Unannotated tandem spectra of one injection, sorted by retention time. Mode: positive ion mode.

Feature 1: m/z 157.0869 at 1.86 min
77.933, 16; 78.897, 24; 83.050, 24; 83.088, 24; 86.059, 19; 93.075, 17; 95.091, 26; 97.065, 23; 99.081, 17; 106.993, 22; 107.008, 22; 111.047, 26; 112.115, 43; 113.119, 24; 116.985, 21; 124.132, 20; 128.144, 26; 128.953, 19; 134.054, 29; 138.098, 20; 138.129, 23; 139.079, 20; 140.143, 18; 141.098, 19; 143.004, 18; 146.063, 19; 150.113, 24; 157.085, 100

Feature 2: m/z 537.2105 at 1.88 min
127.080, 4; 130.111, 4; 183.104, 4; 188.136, 6; 199.029, 4; 202.151, 4; 213.132, 5; 223.095, 5; 225.113, 16; 228.189, 4; 230.148, 4; 256.173, 5; 337.106, 100; 337.175, 7; 338.109, 14; 339.146, 8; 352.079, 4; 384.197, 5; 486.141, 4

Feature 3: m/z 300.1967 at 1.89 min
93.035, 28; 116.073, 35; 125.062, 27; 136.058, 26; 137.061, 78; 141.090, 34; 149.099, 34; 157.054, 26; 157.134, 28; 162.046, 27; 169.052, 26; 173.070, 26; 183.104, 59; 184.125, 26; 188.131, 49; 195.125, 26; 198.049, 29; 205.119, 30; 254.027, 31; 263.182, 27; 269.834, 31; 278.109, 26; 281.149, 31; 282.169, 61; 283.179, 100; 284.182, 40; 294.136, 26; 298.209, 26

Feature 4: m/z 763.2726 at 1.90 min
162.076, 18; 183.073, 29; 183.104, 21; 184.076, 19; 204.088, 19; 205.053, 32; 235.065, 21; 288.196, 24; 292.081, 37; 293.086, 25; 376.121, 22; 404.139, 24; 422.205, 20; 438.210, 19; 453.151, 86; 454.150, 33; 510.110, 20; 565.194, 28; 583.211, 100; 584.073, 19; 584.207, 19; 589.707, 21; 633.214, 54; 634.216, 27; 635.214, 45; 662.832, 21; 667.348, 19; 763.278, 57

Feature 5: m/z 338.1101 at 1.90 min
84.960, 18; 118.030, 25; 134.043, 17; 137.056, 17; 142.128, 24; 149.065, 23; 153.057, 18; 169.061, 20; 172.135, 18; 179.004, 17; 181.047, 17; 188.131, 31; 207.097, 22; 209.114, 16; 223.093, 20; 228.177, 17; 233.052, 19; 236.146, 19; 255.175, 23; 257.077, 20; 259.064, 19; 286.172, 18; 293.093, 19; 296.185, 17; 301.214, 22; 319.197, 18; 322.219, 18; 338.110, 100

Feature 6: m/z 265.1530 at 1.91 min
79.055, 26; 84.044, 24; 86.100, 24; 87.082, 37; 93.073, 26; 105.037, 47; 107.069, 24; 109.072, 24; 120.080, 43; 131.054, 24; 133.095, 32; 137.098, 29; 142.088, 24; 166.088, 55; 168.078, 26; 178.101, 28; 186.069, 28; 188.121, 26; 190.090, 27; 191.081, 28; 195.050, 33; 207.076, 25; 218.217, 25; 231.072, 26; 247.214, 26; 258.153, 24; 263.140, 50; 265.154, 100

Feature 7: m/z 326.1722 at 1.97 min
110.074, 5; 114.095, 4; 135.085, 3; 139.090, 4; 147.050, 4; 147.122, 3; 168.101, 3; 181.055, 3; 185.083, 4; 202.046, 4; 202.086, 4; 203.075, 4; 214.079, 4; 217.129, 4; 221.045, 4; 235.154, 4; 236.173, 6; 253.165, 7; 258.095, 4; 260.112, 4; 262.162, 4; 265.155, 12; 280.168, 83; 281.169, 17; 282.182, 7; 309.173, 3; 310.187, 4; 326.174, 100

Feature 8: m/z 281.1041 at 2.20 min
86.098, 31; 98.977, 30; 127.042, 68; 130.051, 39; 142.096, 31; 153.128, 51; 158.991, 33; 163.082, 32; 165.090, 35; 185.086, 73; 191.074, 56; 203.078, 30; 214.114, 33; 236.091, 52; 247.130, 36; 259.065, 56; 262.153, 36; 262.179, 45; 263.096, 90; 263.189, 43; 264.096, 45; 264.130, 56; 264.166, 43; 265.147, 47; 268.073, 100; 272.180, 30; 277.079, 60; 281.105, 76

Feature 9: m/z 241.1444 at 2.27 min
84.046, 16; 84.081, 17; 101.064, 12; 127.076, 17; 131.977, 11; 132.104, 17; 137.098, 13; 147.081, 12; 150.093, 11; 155.075, 11; 164.076, 14; 165.094, 19; 167.107, 17; 179.108, 12; 181.091, 17; 195.151, 18; 197.131, 15; 201.180, 11; 205.090, 12; 207.098, 14; 222.111, 12; 223.138, 15; 224.091, 17; 224.171, 13; 225.112, 13; 225.150, 11; 229.133, 11; 241.145, 100

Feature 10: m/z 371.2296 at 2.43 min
75.049, 27; 95.057, 25; 116.110, 30; 120.081, 34; 131.079, 31; 133.085, 56; 133.108, 29; 151.040, 33; 158.087, 29; 165.079, 49; 177.115, 44; 184.106, 26; 200.088, 26; 206.110, 35; 217.094, 29; 233.086, 26; 233.165, 29; 240.137, 30; 288.092, 31; 288.134, 30; 333.109, 29; 334.181, 33; 349.100, 29; 351.213, 29; 354.229, 37; 356.239, 29; 369.192, 52; 371.234, 100

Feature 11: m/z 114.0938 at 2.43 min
87.080, 2; 96.042, 4; 98.071, 6; 114.093, 100

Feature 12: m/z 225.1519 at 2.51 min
99.047, 78; 109.063, 54; 120.084, 38; 121.066, 38; 123.082, 61; 123.123, 68; 124.101, 45; 133.102, 71; 137.142, 38; 139.046, 40; 141.093, 44; 144.113, 47; 146.063, 47; 149.097, 62; 150.110, 42; 151.113, 56; 159.119, 40; 163.111, 42; 164.130, 40; 165.089, 70; 167.070, 41; 167.109, 60; 173.167, 46; 206.126, 69; 207.033, 49; 207.102, 88; 207.137, 89; 209.153, 100

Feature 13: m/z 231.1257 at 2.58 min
83.083, 16; 87.069, 16; 97.028, 15; 99.048, 18; 107.086, 16; 110.108, 16; 113.063, 15; 119.089, 16; 135.083, 34; 137.100, 24; 139.032, 18; 141.093, 15; 155.111, 25; 157.089, 23; 157.112, 18; 166.161, 21; 175.099, 22; 184.172, 100; 185.065, 20; 185.116, 19; 185.146, 17; 185.180, 15; 195.101, 18; 212.147, 21; 213.113, 28; 214.125, 17; 215.126, 18; 231.125, 56

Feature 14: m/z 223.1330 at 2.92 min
93.069, 8; 107.069, 6; 122.072, 6; 123.082, 11; 131.106, 11; 133.101, 10; 135.085, 6; 141.963, 7; 147.125, 7; 162.071, 8; 163.116, 9; 164.109, 7; 167.141, 9; 175.995, 6; 178.127, 7; 179.114, 6; 182.983, 6; 187.140, 6; 192.124, 7; 204.108, 6; 205.067, 6; 205.089, 6; 206.152, 6; 207.116, 7; 207.141, 7; 214.122, 7; 219.817, 7; 223.132, 100

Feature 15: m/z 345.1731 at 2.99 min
99.048, 25; 105.035, 27; 123.081, 17; 129.101, 11; 131.049, 15; 133.066, 16; 137.061, 86; 144.112, 12; 148.122, 11; 153.090, 15; 163.078, 100; 164.082, 59; 164.118, 44; 165.092, 12; 181.053, 57; 183.104, 15; 189.113, 20; 209.154, 17; 231.113, 12; 248.203, 12; 275.167, 12; 281.173, 12; 295.134, 28; 311.188, 26; 326.174, 12; 326.234, 23; 327.208, 13; 343.228, 19

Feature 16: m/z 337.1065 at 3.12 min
84.081, 5; 95.088, 4; 106.078, 4; 146.020, 4; 147.086, 5; 155.107, 4; 161.164, 4; 165.095, 7; 167.087, 4; 167.107, 11; 177.127, 5; 179.070, 8; 180.101, 4; 245.065, 4; 285.163, 4; 291.214, 5; 301.159, 5; 302.149, 5; 303.180, 6; 318.164, 6; 318.208, 4; 319.149, 7; 319.200, 4; 319.253, 5; 320.189, 7; 321.197, 5; 335.186, 5; 337.105, 100

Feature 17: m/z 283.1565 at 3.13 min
86.099, 31; 95.050, 48; 95.089, 38; 109.068, 34; 114.003, 35; 114.100, 33; 119.086, 62; 125.063, 36; 129.057, 36; 131.049, 32; 133.062, 32; 137.132, 34; 139.109, 31; 149.099, 51; 155.107, 32; 165.092, 81; 181.063, 31; 185.165, 32; 188.055, 40; 192.135, 31; 201.058, 37; 204.103, 33; 205.146, 39; 209.118, 51; 265.143, 100; 266.215, 33; 267.164, 48; 267.203, 46

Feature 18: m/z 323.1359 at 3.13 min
99.083, 31; 111.045, 22; 119.056, 22; 121.103, 31; 123.080, 22; 125.104, 21; 127.075, 36; 149.098, 34; 153.043, 84; 153.998, 36; 155.076, 32; 171.107, 23; 171.123, 21; 187.112, 23; 191.113, 22; 195.095, 30; 243.127, 21; 281.697, 21; 289.140, 36; 289.190, 36; 304.196, 24; 305.135, 27; 305.171, 24; 305.224, 44; 306.206, 21; 307.198, 27; 321.161, 54; 323.134, 100

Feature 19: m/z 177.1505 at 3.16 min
82.073, 27; 93.069, 25; 95.097, 23; 97.067, 4; 98.066, 18; 98.106, 25; 101.098, 61; 105.069, 16; 108.084, 24; 117.095, 100; 120.058, 7; 121.101, 18; 122.107, 32; 136.075, 21; 136.117, 7; 137.060, 20; 140.116, 45; 141.099, 25; 149.021, 18; 150.095, 18; 153.057, 25; 159.123, 18; 161.088, 4; 161.126, 21; 162.149, 25; 165.083, 29

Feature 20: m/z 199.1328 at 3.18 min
81.073, 8; 82.019, 6; 84.048, 8; 85.068, 8; 95.046, 8; 95.084, 7; 97.071, 8; 97.102, 8; 103.056, 6; 112.084, 8; 119.036, 8; 127.079, 7; 135.081, 7; 137.133, 8; 140.049, 8; 151.074, 6; 153.090, 16; 154.125, 14; 156.140, 7; 167.069, 8; 174.151, 9; 179.070, 8; 180.090, 7; 181.086, 8; 181.126, 6; 183.107, 8; 183.149, 14; 199.132, 100

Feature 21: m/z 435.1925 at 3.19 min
90.094, 4; 99.043, 5; 107.052, 21; 121.039, 9; 126.062, 4; 133.066, 8; 139.052, 39; 140.049, 8; 149.063, 9; 181.053, 10; 211.099, 13; 219.141, 5; 225.115, 6; 225.148, 8; 227.061, 7; 227.129, 6; 233.083, 14; 234.086, 6; 253.118, 5; 255.054, 7; 321.680, 5; 403.714, 5; 416.224, 5; 417.157, 6; 418.265, 5; 433.247, 6; 433.313, 8; 435.191, 100

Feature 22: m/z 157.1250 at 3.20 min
84.921, 47; 93.071, 53; 95.088, 53; 95.105, 54; 97.105, 67; 105.037, 100; 105.075, 44; 111.120, 55; 114.066, 97; 115.075, 43; 117.095, 80; 121.099, 70; 139.113, 94; 140.084, 83; 141.050, 52; 141.095, 87; 147.050, 53; 157.128, 85

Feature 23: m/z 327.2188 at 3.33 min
105.072, 39; 107.085, 40; 118.088, 80; 123.084, 39; 125.098, 100; 126.103, 38; 134.108, 59; 135.082, 37; 135.118, 51; 141.093, 37; 145.105, 43; 147.124, 72; 153.091, 44; 163.115, 59; 175.133, 37; 181.124, 48; 203.119, 39; 209.159, 51; 219.137, 35; 281.178, 58; 291.198, 51; 293.178, 48; 307.137, 54; 309.210, 38; 311.131, 43; 311.217, 37; 325.148, 80; 325.209, 42

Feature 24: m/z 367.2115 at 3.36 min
85.064, 11; 99.045, 8; 109.066, 6; 111.080, 7; 121.102, 13; 131.090, 7; 160.111, 6; 165.089, 9; 197.013, 11; 197.094, 8; 211.094, 6; 215.024, 11; 221.107, 6; 233.074, 11; 234.125, 15; 251.126, 30; 267.055, 9; 291.152, 8; 309.166, 11; 310.175, 13; 313.172, 9; 315.211, 6; 338.212, 7; 349.199, 13; 350.197, 9; 365.136, 32; 365.192, 15; 367.211, 100

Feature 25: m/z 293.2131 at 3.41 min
95.090, 35; 99.047, 79; 107.084, 35; 109.065, 61; 125.096, 32; 136.120, 38; 146.114, 33; 147.122, 48; 151.110, 44; 153.091, 45; 159.117, 47; 165.094, 52; 165.127, 40; 167.142, 43; 175.149, 57; 181.118, 34; 183.100, 42; 189.126, 38; 192.182, 36; 193.158, 48; 199.151, 52; 207.148, 32; 211.136, 49; 275.199, 83; 276.196, 52; 277.150, 37; 277.184, 48; 293.212, 100

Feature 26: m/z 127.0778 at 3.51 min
81.073, 7; 83.053, 17; 83.087, 11; 84.059, 6; 84.081, 10; 99.085, 10; 109.069, 17; 109.105, 11; 127.077, 100

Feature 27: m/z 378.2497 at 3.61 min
75.910, 37; 99.081, 71; 123.082, 76; 133.105, 40; 137.096, 43; 148.122, 39; 149.062, 62; 152.080, 40; 164.111, 40; 167.107, 37; 173.062, 45; 187.116, 47; 189.149, 54; 203.071, 73; 213.059, 37; 213.091, 55; 307.165, 39; 331.234, 41; 341.201, 51; 343.216, 100; 344.214, 82; 349.177, 100; 359.169, 84; 359.219, 47; 361.185, 88; 361.245, 71; 362.182, 45; 362.274, 64

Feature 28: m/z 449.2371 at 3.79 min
125.097, 13; 139.079, 13; 149.076, 20; 160.100, 12; 167.073, 15; 167.107, 13; 171.103, 13; 181.050, 13; 203.076, 25; 211.144, 18; 227.130, 16; 231.106, 12; 233.082, 14; 243.124, 12; 245.140, 27; 302.159, 13; 319.171, 100; 320.174, 23; 321.167, 13; 412.232, 15; 413.223, 14; 413.228, 14; 413.257, 12; 429.214, 16; 429.242, 13; 430.216, 13; 431.225, 41; 447.199, 17

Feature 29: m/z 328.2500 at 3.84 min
107.086, 38; 111.047, 20; 123.082, 29; 142.126, 29; 142.162, 25; 146.080, 20; 149.063, 30; 151.078, 26; 154.059, 21; 192.116, 19; 198.194, 21; 209.119, 99; 212.170, 22; 217.159, 19; 256.157, 21; 271.083, 19; 291.196, 33; 293.177, 20; 293.219, 22; 295.190, 100; 295.228, 47; 309.171, 25; 309.205, 26; 310.207, 23; 310.255, 34; 313.202, 21; 326.233, 25; 328.247, 25

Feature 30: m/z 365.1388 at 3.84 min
123.120, 17; 125.126, 12; 137.065, 21; 143.109, 22; 146.099, 22; 181.085, 18; 183.103, 20; 207.108, 13; 215.113, 15; 251.155, 16; 267.160, 12; 276.160, 15; 277.694, 13; 283.026, 12; 287.161, 13; 287.239, 12; 298.165, 22; 310.209, 15; 311.223, 13; 329.203, 15; 348.222, 18; 349.202, 17; 358.227, 14; 363.111, 13; 363.178, 30; 363.232, 16; 363.261, 21; 365.137, 100

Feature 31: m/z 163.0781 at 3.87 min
80.966, 18; 99.967, 7; 100.033, 4; 100.059, 13; 105.037, 76; 105.059, 21; 114.092, 19; 120.082, 25; 123.045, 22; 127.044, 18; 131.052, 12; 135.115, 14; 140.070, 21; 143.081, 20; 145.070, 20; 145.111, 13; 147.033, 12; 152.075, 14; 163.078, 100

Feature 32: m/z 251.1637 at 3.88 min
85.029, 10; 93.073, 12; 97.069, 13; 99.079, 11; 105.069, 11; 120.080, 14; 121.064, 10; 123.045, 10; 125.057, 14; 132.105, 12; 134.096, 10; 151.081, 11; 154.099, 12; 169.017, 15; 181.044, 13; 191.108, 10; 193.114, 12; 197.018, 12; 198.088, 11; 222.146, 15; 225.181, 17; 233.119, 11; 233.150, 15; 233.186, 11; 241.187, 15; 247.086, 11; 249.108, 12; 251.165, 100

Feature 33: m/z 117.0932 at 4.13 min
116.054, 27; 116.075, 51; 117.071, 44; 117.093, 100

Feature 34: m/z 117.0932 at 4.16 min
78.913, 100

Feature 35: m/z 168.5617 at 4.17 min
93.038, 38; 105.037, 100; 111.082, 61; 115.007, 48; 117.090, 50; 123.085, 47; 123.120, 52; 131.002, 58; 133.101, 60; 139.114, 32; 141.062, 80; 141.093, 57; 148.047, 67; 148.985, 59; 151.035, 52; 151.079, 54; 151.116, 66; 153.027, 65; 157.054, 52; 165.081, 77; 166.066, 83

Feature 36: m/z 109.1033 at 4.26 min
92.052, 11; 98.512, 16; 109.104, 100

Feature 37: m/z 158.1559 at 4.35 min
79.016, 6; 83.049, 5; 95.086, 4; 102.098, 11; 105.035, 4; 105.083, 2; 111.111, 7; 123.080, 4; 131.088, 6; 137.107, 3; 139.018, 4; 141.091, 6; 156.005, 2; 158.156, 100

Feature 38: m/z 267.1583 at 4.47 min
95.085, 25; 98.065, 25; 109.084, 22; 125.102, 23; 137.133, 22; 145.106, 25; 149.130, 24; 153.130, 25; 160.115, 27; 163.112, 45; 166.096, 29; 170.078, 28; 180.120, 25; 181.172, 26; 184.076, 21; 206.150, 28; 215.145, 27; 223.110, 22; 233.155, 26; 245.158, 24; 248.166, 28; 249.146, 22; 249.890, 25; 250.154, 27; 250.205, 26; 251.206, 41; 260.143, 24; 267.158, 100

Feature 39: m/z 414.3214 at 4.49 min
99.048, 9; 100.078, 5; 167.106, 6; 169.089, 5; 186.088, 5; 201.129, 5; 207.115, 5; 207.173, 7; 224.203, 6; 227.137, 6; 242.216, 12; 272.140, 5; 272.188, 8; 292.222, 6; 296.265, 5; 309.152, 5; 314.272, 6; 333.188, 5; 340.226, 5; 377.265, 5; 379.251, 6; 395.249, 7; 396.310, 33; 397.228, 5; 397.315, 15; 398.290, 6; 412.270, 6; 414.324, 100

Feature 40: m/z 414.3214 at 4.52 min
87.108, 9; 109.099, 8; 126.110, 8; 132.103, 9; 140.053, 7; 153.042, 7; 163.073, 7; 175.113, 11; 194.972, 7; 201.118, 10; 209.121, 7; 216.143, 8; 219.064, 7; 221.157, 10; 243.158, 10; 250.843, 8; 272.190, 8; 283.136, 7; 286.198, 8; 324.195, 7; 347.747, 7; 377.270, 9; 387.205, 7; 396.308, 11; 397.264, 7; 398.204, 9; 399.235, 8; 414.325, 100

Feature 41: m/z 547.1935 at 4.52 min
83.056, 5; 86.098, 6; 109.104, 4; 125.060, 5; 133.087, 7; 137.063, 4; 205.146, 4; 211.154, 4; 225.107, 5; 227.127, 7; 233.080, 15; 329.150, 5; 337.107, 100; 338.113, 14; 353.212, 5; 433.222, 4; 491.304, 4; 492.261, 4; 510.331, 5; 511.250, 5; 511.303, 5; 511.335, 6; 528.344, 6; 531.351, 6; 533.300, 4; 544.299, 4; 545.319, 6

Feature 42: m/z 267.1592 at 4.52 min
105.035, 37; 105.092, 17; 111.122, 18; 119.088, 18; 128.121, 23; 139.118, 18; 140.114, 19; 141.092, 19; 147.088, 19; 147.125, 16; 153.130, 18; 167.105, 21; 181.130, 18; 196.995, 24; 205.209, 18; 216.085, 19; 217.073, 17; 237.136, 20; 239.142, 16; 243.102, 18; 249.148, 24; 249.181, 18; 249.205, 16; 250.076, 17; 250.179, 20; 251.163, 31; 251.197, 17; 267.158, 100

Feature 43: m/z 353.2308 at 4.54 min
99.081, 9; 106.035, 7; 111.086, 9; 123.120, 7; 130.107, 7; 133.104, 7; 137.102, 7; 156.096, 8; 161.103, 8; 165.094, 9; 169.105, 13; 174.146, 8; 181.084, 7; 187.097, 8; 199.152, 9; 200.118, 7; 233.117, 12; 250.161, 7; 263.075, 8; 282.130, 8; 295.162, 9; 332.240, 9; 335.222, 9; 337.226, 8; 338.278, 8; 351.219, 12; 351.258, 11; 353.232, 100

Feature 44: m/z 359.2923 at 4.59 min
95.087, 10; 105.034, 26; 107.090, 10; 109.102, 10; 115.088, 42; 116.069, 11; 119.095, 6; 122.063, 6; 127.113, 6; 133.098, 11; 141.092, 14; 155.106, 7; 163.077, 100; 164.083, 10; 185.119, 9; 231.174, 8; 235.147, 9; 263.249, 6; 289.257, 6; 323.226, 7; 324.249, 9; 340.293, 8; 341.281, 26; 341.334, 7; 343.162, 8; 343.230, 7; 344.257, 6; 359.289, 62

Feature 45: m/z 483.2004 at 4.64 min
99.049, 4; 261.113, 100; 262.117, 11; 293.173, 5; 481.298, 4; 481.326, 10

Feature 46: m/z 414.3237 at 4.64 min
85.068, 7; 101.064, 7; 153.090, 8; 173.099, 7; 192.105, 6; 197.116, 6; 204.146, 7; 207.179, 8; 209.121, 8; 236.030, 6; 242.212, 10; 245.137, 7; 291.204, 8; 296.260, 10; 312.116, 8; 315.151, 7; 316.663, 6; 317.158, 7; 320.384, 7; 339.226, 9; 352.180, 6; 377.265, 9; 382.243, 7; 396.308, 18; 397.272, 11; 397.354, 7; 412.288, 8; 414.324, 100

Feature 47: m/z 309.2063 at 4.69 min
83.090, 20; 116.094, 21; 121.059, 18; 141.099, 17; 153.130, 19; 160.083, 18; 161.057, 18; 163.082, 20; 163.102, 19; 173.137, 40; 180.005, 18; 205.123, 19; 230.078, 21; 247.167, 17; 249.186, 18; 256.157, 17; 262.211, 18; 263.159, 31; 275.202, 21; 280.081, 18; 287.107, 22; 289.196, 20; 290.078, 18; 291.196, 34; 291.241, 21; 293.219, 22; 298.120, 18; 309.203, 100

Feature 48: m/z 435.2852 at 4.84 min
121.040, 20; 121.101, 7; 129.090, 5; 136.062, 18; 137.066, 14; 139.052, 53; 140.057, 10; 151.115, 6; 155.142, 5; 157.083, 7; 159.103, 5; 175.097, 8; 225.112, 6; 227.138, 5; 278.251, 7; 296.258, 20; 363.308, 5; 381.380, 5; 400.189, 5; 400.245, 7; 401.268, 6; 415.239, 7; 417.273, 10; 418.275, 6; 433.210, 9; 433.253, 12; 433.302, 25; 435.286, 100

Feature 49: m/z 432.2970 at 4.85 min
93.071, 7; 97.104, 6; 121.047, 7; 132.102, 7; 136.064, 53; 137.049, 6; 137.066, 9; 139.052, 34; 141.132, 9; 165.147, 6; 181.121, 6; 182.137, 6; 187.098, 12; 211.001, 6; 213.097, 7; 221.122, 10; 223.133, 7; 232.126, 6; 258.219, 10; 296.174, 6; 306.247, 6; 370.707, 6; 414.288, 7; 415.230, 9; 415.264, 7; 416.264, 10; 419.024, 7; 432.298, 100

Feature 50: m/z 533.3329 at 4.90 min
112.086, 38; 114.911, 39; 157.087, 45; 172.104, 59; 185.120, 41; 217.153, 57; 227.130, 52; 239.202, 53; 257.216, 38; 261.114, 66; 279.205, 44; 335.189, 41; 341.184, 39; 344.117, 36; 346.230, 37; 361.201, 41; 373.222, 53; 387.232, 100; 451.757, 39; 454.181, 39; 497.303, 59; 515.324, 57; 516.325, 52; 517.323, 55; 518.315, 52; 531.282, 72; 531.324, 37; 531.364, 36

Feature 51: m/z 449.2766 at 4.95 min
111.049, 35; 119.091, 34; 133.068, 99; 134.103, 54; 135.078, 47; 147.118, 33; 153.042, 68; 195.153, 31; 202.089, 33; 210.119, 30; 216.146, 32; 222.114, 29; 223.069, 32; 239.201, 31; 243.143, 35; 249.190, 29; 269.141, 29; 275.160, 33; 297.130, 100; 298.137, 46; 337.132, 43; 375.734, 30; 385.144, 29; 394.260, 33; 429.285, 32; 431.274, 32; 432.804, 32; 447.324, 38

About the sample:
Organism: Homo sapiens
MS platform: maXis
Preparation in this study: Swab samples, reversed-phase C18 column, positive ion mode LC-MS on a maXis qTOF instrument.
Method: C18 column, positive mode, maXis
Material: swab, mouth
Study: Surferbiome Morocco
